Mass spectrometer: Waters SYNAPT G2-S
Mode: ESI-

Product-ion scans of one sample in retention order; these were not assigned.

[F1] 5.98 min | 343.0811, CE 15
79.956 30
121.066 41
128.033 25
140.113 50
149.061 848
150.067 196
151.076 35
159.034 38
165.055 86
169.046 29
173.052 32
205.115 33
208.017 33
219.137 386
220.142 97
229.017 629
230.019 88
231.012 45
343.082 999

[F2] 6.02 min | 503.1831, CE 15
72.991 596
113.026 980
133.015 518
133.101 884
134.038 845
156.060 365
158.935 423
180.083 461
187.943 461
191.055 461
204.116 346
209.981 461
223.091 346
226.911 576
227.120 749
256.938 423
259.092 653
285.102 596
287.130 365
303.130 442
307.804 538
311.021 519
314.074 519
323.828 769
327.116 942
328.215 346
329.092 653
329.103 999
337.075 519
358.139 384
373.129 538
381.108 403
401.120 845
443.876 500
487.190 705
492.241 845

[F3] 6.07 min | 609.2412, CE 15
97.031 72
112.989 62
113.025 85
116.930 172
126.883 76
163.079 66
181.122 74
209.078 79
210.089 119
224.991 57
267.954 108
268.979 123
299.118 106
324.114 68
343.193 96
357.129 83
365.047 57
379.718 62
407.185 227
436.242 69
475.150 999
476.148 64
476.158 155
477.164 96
481.483 100
503.217 119
505.240 68
533.229 371
541.227 91
541.256 509
542.266 91
543.138 79
543.256 57
563.226 66
565.246 66
609.238 163

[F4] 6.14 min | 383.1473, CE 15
68.005 13
79.957 36
85.029 14
90.031 16
96.960 279
98.955 31
98.965 16
112.987 19
114.951 13
117.020 15
122.037 13
131.086 14
137.021 16
138.032 19
142.947 20
159.063 14
165.080 20
177.021 20
177.026 13
180.922 13
189.056 14
191.106 14
204.073 22
209.119 14
211.129 15
211.134 26
219.173 21
221.116 19
243.877 59
268.884 14
276.977 14
286.802 16
304.986 15
315.173 20
325.119 14
383.149 999

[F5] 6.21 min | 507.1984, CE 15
54.075 231
73.030 199
113.023 219
124.006 199
157.015 226
164.119 177
179.074 269
184.956 188
193.030 274
199.069 193
201.090 177
201.113 324
212.006 193
214.028 183
247.168 220
254.118 150
257.946 161
261.876 188
263.125 188
285.141 210
303.190 281
303.196 262
305.101 172
331.185 188
332.252 247
333.202 999
335.175 274
351.049 373
351.056 177
375.063 183
383.074 263
391.209 406
433.263 161
441.204 166
446.201 204
507.197 743

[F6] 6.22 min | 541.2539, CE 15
85.029 11
113.024 14
275.199 19
333.203 7
334.205 10
335.217 27
336.223 6
510.234 12
511.234 8
522.231 7
541.254 999

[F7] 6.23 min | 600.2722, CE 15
96.960 561
97.960 146
99.925 219
116.071 180
116.928 253
165.090 151
183.012 185
195.986 152
203.149 264
229.043 191
287.037 258
288.152 365
293.138 191
306.100 213
335.092 152
348.036 157
356.934 157
360.140 247
369.115 196
382.139 196
382.392 163
385.160 180
425.160 174
428.205 213
447.211 219
479.272 196
487.134 225
532.637 157
534.081 185
534.152 180
535.153 191
535.233 185
540.240 180
541.249 450
541.263 999
600.269 979

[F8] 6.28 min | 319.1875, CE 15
73.029 110
101.025 137
127.075 128
130.087 150
135.044 75
135.070 71
138.023 225
163.043 141
181.878 186
182.053 84
183.014 225
184.014 75
191.073 150
192.174 97
195.075 75
196.017 80
200.046 62
207.174 110
209.150 124
219.101 88
221.042 66
221.153 93
225.054 195
225.089 146
231.137 71
232.104 115
236.092 75
241.085 106
243.102 186
247.061 234
275.162 115
275.180 80
301.178 110
319.186 999

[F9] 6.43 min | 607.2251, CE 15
113.023 386
115.002 193
116.927 193
147.081 220
152.987 180
157.067 270
157.072 183
178.022 233
205.123 253
208.950 326
257.939 180
272.899 206
281.169 240
299.153 233
299.183 300
307.027 186
335.215 420
349.232 180
357.128 220
386.014 246
405.250 233
405.263 473
407.274 999
417.146 206
434.110 246
463.247 300
464.179 193
473.094 180
473.192 200
475.150 393
479.878 186
512.240 206
540.233 286
545.233 246
553.879 206
561.214 326

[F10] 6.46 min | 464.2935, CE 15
74.024 13
384.283 8
400.279 14
402.293 16
420.304 19
464.294 999

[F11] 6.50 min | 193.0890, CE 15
76.996 139
79.957 704
135.012 155
193.089 999

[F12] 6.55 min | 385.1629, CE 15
85.030 14
96.960 117
98.954 8
124.015 10
145.932 7
164.084 10
165.129 11
176.050 8
193.051 9
193.088 10
211.132 23
223.849 11
257.153 12
275.197 18
281.114 8
295.942 9
297.147 17
301.175 13
308.039 8
317.134 8
319.188 240
320.059 10
320.192 69
321.032 9
327.037 12
341.130 19
342.137 12
345.139 9
369.228 7
385.163 999

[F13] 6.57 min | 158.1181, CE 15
143.889 999

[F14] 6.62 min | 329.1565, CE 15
99.009 244
112.018 290
115.055 119
119.899 178
132.049 211
154.120 112
155.103 112
156.110 125
169.121 158
179.880 105
185.060 99
185.119 310
187.107 112
191.077 369
201.086 125
206.057 138
221.158 185
223.012 152
239.103 132
248.125 105
253.182 105
254.763 198
267.191 343
284.089 119
311.137 132
311.149 132
313.153 224
313.389 92
329.153 999

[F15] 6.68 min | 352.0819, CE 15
146.037 105
159.044 92
160.047 33
187.040 31
270.111 32
272.126 999
273.131 187
352.086 92

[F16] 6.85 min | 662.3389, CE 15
110.955 102
141.076 125
154.047 99
208.967 105
222.114 152
225.163 149
252.073 81
255.070 392
257.057 89
280.078 86
386.105 165
391.281 84
406.272 86
407.276 120
413.264 225
429.169 81
457.291 105
481.194 144
488.294 108
503.183 78
507.163 92
538.309 94
543.095 144
571.194 123
577.249 89
594.146 78
594.355 348
596.306 112
596.350 78
597.284 102
615.352 94
616.331 999
617.338 972
618.335 93
624.138 165
645.696 99

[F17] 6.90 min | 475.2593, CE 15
114.948 135
130.944 118
139.981 224
142.943 253
171.944 159
173.023 139
185.060 163
188.949 143
194.009 118
194.101 184
218.152 147
230.960 122
257.124 192
259.167 143
271.202 351
291.229 204
298.138 430
299.142 118
301.173 224
301.196 220
319.185 167
386.111 163
387.107 999
388.108 318
389.107 314
407.273 731
408.279 119
411.159 188
429.115 167
431.092 512
431.102 193
431.239 204
432.099 132
433.094 130
433.290 118
475.256 779

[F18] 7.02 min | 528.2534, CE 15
74.025 37
96.961 68
116.928 38
311.160 118
355.148 160
391.191 125
392.195 59
448.300 999
449.302 341
450.309 72
528.254 743

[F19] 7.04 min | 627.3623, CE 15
85.030 15
180.889 43
187.038 16
192.103 26
216.143 15
261.104 17
313.159 17
313.261 20
316.158 18
318.155 19
319.267 21
376.988 27
386.164 19
392.916 40
395.077 15
408.013 16
450.309 23
452.066 16
455.078 19
491.189 45
491.313 15
492.195 21
510.333 17
510.350 19
511.285 15
537.182 33
549.220 22
560.335 18
561.267 19
563.231 15
565.293 15
584.194 16
609.889 15
610.354 18
613.186 16
627.362 999

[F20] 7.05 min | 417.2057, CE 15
85.030 185
111.007 53
130.062 53
148.033 58
157.017 49
170.125 69
175.079 93
177.073 42
202.769 60
209.091 44
209.114 84
215.945 53
221.061 44
223.163 47
223.169 110
238.269 42
239.161 53
241.178 499
243.181 62
243.194 75
285.201 117
294.826 44
300.190 75
302.968 80
308.133 42
333.170 40
342.140 57
351.200 48
357.187 46
360.239 44
369.664 44
376.173 40
376.201 62
399.200 93
417.203 736
417.211 999

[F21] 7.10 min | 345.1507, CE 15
58.997 34
71.014 49
85.030 38
90.027 32
113.025 112
133.014 45
169.123 999
178.127 50
191.972 45
229.929 82
280.200 34
299.180 50
302.217 36
303.191 60

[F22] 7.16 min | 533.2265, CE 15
465.242 999
466.244 266
467.249 48
533.227 180

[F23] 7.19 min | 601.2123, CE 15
99.044 141
116.928 197
161.918 163
170.043 107
175.959 214
178.028 118
190.029 129
196.956 225
198.935 146
221.126 112
244.885 107
261.937 141
305.116 214
312.871 157
329.100 129
335.128 107
341.203 112
341.950 129
357.079 112
361.065 107
369.164 163
405.945 247
420.872 107
427.238 354
463.042 169
465.198 135
465.244 999
466.242 574
467.247 135
467.259 133
469.214 124
489.207 169
532.232 225
532.317 186
555.265 146
565.205 163

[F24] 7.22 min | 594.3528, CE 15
116.928 26
152.035 22
188.948 37
213.117 21
215.137 18
219.173 23
222.166 24
323.866 20
324.148 24
373.266 57
374.227 26
391.282 206
392.282 38
394.798 28
403.272 45
419.272 30
420.032 19
437.072 26
467.220 32
474.918 24
484.248 26
502.220 58
504.220 24
504.479 24
506.528 29
509.261 45
510.267 45
511.259 34
511.692 19
523.150 24
535.326 23
552.343 45
560.292 32
575.275 20
594.344 468
594.356 999

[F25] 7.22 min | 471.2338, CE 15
71.016 6
85.029 7
96.960 104
98.957 10
237.176 8
295.183 10
295.188 10
318.176 6
327.264 11
351.159 7
373.267 7
373.274 6
392.290 6
394.654 5
405.246 6
407.271 9
407.721 7
427.186 6
445.244 7
471.234 999

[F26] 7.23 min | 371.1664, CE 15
85.030 24
87.002 17
96.960 470
97.965 15
98.956 114
113.027 23
167.105 15
194.039 15
195.135 29
195.140 23
200.011 17
247.077 23
259.103 24
307.189 26
314.982 18
324.977 15
325.197 16
329.172 57
351.253 26
367.109 18
369.170 15
371.165 999

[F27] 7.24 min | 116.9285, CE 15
66.710 100
99.926 999
101.923 157
116.930 276

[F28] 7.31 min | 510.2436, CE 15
96.960 121
430.291 61
431.295 38
446.284 999
510.244 632

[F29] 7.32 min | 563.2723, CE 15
86.034 509
111.011 418
113.022 781
116.142 363
116.928 400
133.851 745
136.952 345
142.942 563
146.058 508
175.023 418
178.020 345
179.139 490
187.120 726
211.114 345
231.138 999
255.137 396
277.137 708
305.166 708
317.210 381
389.226 363
389.263 363
429.099 327
433.223 636
446.284 563
493.242 472
498.277 345
505.315 509
511.911 327
516.264 636
517.254 708
520.206 363
521.212 454
534.410 345
548.215 454
548.237 400
563.268 400

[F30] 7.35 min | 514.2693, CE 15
85.033 90
154.940 95
157.088 60
181.001 79
217.123 177
227.130 136
286.870 60
301.170 139
319.222 84
322.137 139
333.819 120
336.095 109
339.245 114
341.173 87
345.280 63
350.190 60
367.062 73
368.248 133
370.244 65
389.312 65
397.289 112
433.314 76
445.231 60
446.283 999
447.294 207
448.290 109
448.305 68
449.267 125
454.243 79
467.251 95
468.246 64
468.258 224
468.270 78
469.113 133
503.142 101
514.275 283

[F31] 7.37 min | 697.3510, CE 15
85.027 95
86.001 106
87.006 100
116.928 137
126.890 100
131.035 386
161.046 90
163.063 79
163.194 217
183.137 95
206.898 95
222.069 127
222.947 100
225.180 95
236.146 106
289.080 217
321.863 132
338.736 106
359.040 196
360.952 185
367.122 330
379.153 127
379.169 95
401.836 307
428.169 90
440.107 148
441.206 153
446.281 159
494.949 132
500.815 116
561.148 90
563.372 122
565.204 153
650.147 248
651.192 100
697.350 999

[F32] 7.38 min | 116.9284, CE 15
99.925 999
100.926 253
101.926 218
113.988 172
116.930 287

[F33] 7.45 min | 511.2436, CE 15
85.029 287
96.960 999
99.045 300
102.946 325
112.983 221
116.931 275
127.939 237
166.910 362
174.954 187
183.140 275
190.858 487
228.939 400
232.134 325
238.857 537
243.083 200
244.916 225
262.891 300
285.017 275
288.205 275
304.977 262
316.661 187
327.264 187
329.203 200
336.227 275
337.241 375
377.738 200
414.301 250
417.130 300
430.293 300
431.295 337
443.249 225
444.266 402
465.237 225
468.258 350
503.482 462
511.248 985

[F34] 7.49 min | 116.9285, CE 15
76.788 717
83.785 364
99.714 188
99.926 999
116.926 681

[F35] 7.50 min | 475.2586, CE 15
133.013 285
147.874 360
152.043 135
154.994 126
155.862 70
160.079 131
165.020 93
186.934 375
186.940 88
189.038 107
203.178 229
223.170 999
224.170 219
227.125 107
237.224 103
265.805 318
281.210 140
282.209 234
287.216 182
299.158 826
301.176 126
301.222 210
314.785 84
331.183 79
343.237 457
349.025 75
350.327 75
380.186 75
394.949 75
396.452 93
407.272 831
408.208 89
409.278 92
409.291 103
430.258 93
432.713 112

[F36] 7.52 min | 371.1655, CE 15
80.033 461
85.030 615
101.940 288
112.083 307
113.026 288
130.966 999
136.895 500
138.910 269
183.013 307
190.886 442
191.148 423
195.135 404
195.140 326
206.985 480
235.913 423
259.130 346
260.134 346
273.040 307
278.058 519
304.215 519
306.180 500

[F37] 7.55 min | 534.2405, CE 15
70.095 5
96.961 54
118.941 6
120.937 6
370.307 5
382.203 7
414.292 9
419.206 7
434.235 7
437.233 5
439.244 10
465.197 5
469.257 6
490.254 6
504.901 5
534.241 999

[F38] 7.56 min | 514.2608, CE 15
74.023 30
389.320 77
432.304 347
433.308 999
434.313 275
514.261 575

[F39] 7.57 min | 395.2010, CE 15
62.003 112
92.033 131
96.958 105
96.961 171
102.933 105
102.950 157
113.023 467
116.014 302
116.930 145
127.001 157
139.040 99
139.086 158
146.922 118
146.940 322
173.935 125
177.132 138
181.127 164
184.092 105
191.029 243
195.068 171
196.059 368
199.856 105
201.089 217
239.302 237
243.072 315
249.149 151
258.923 197
277.104 250
277.175 118
297.109 243
310.012 197
310.039 460
327.174 204
348.178 131
379.273 145
395.204 999

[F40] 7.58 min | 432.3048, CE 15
74.024 49
85.028 192
86.939 80
99.007 82
150.067 41
156.960 55
200.033 126
206.042 74
207.069 66
207.980 52
233.151 88
250.111 71
280.847 47
309.015 52
319.221 41
335.185 41
346.027 38
350.267 74
364.249 52
376.382 63
387.154 52
388.156 52
388.309 49
389.316 41
392.285 58
432.306 999
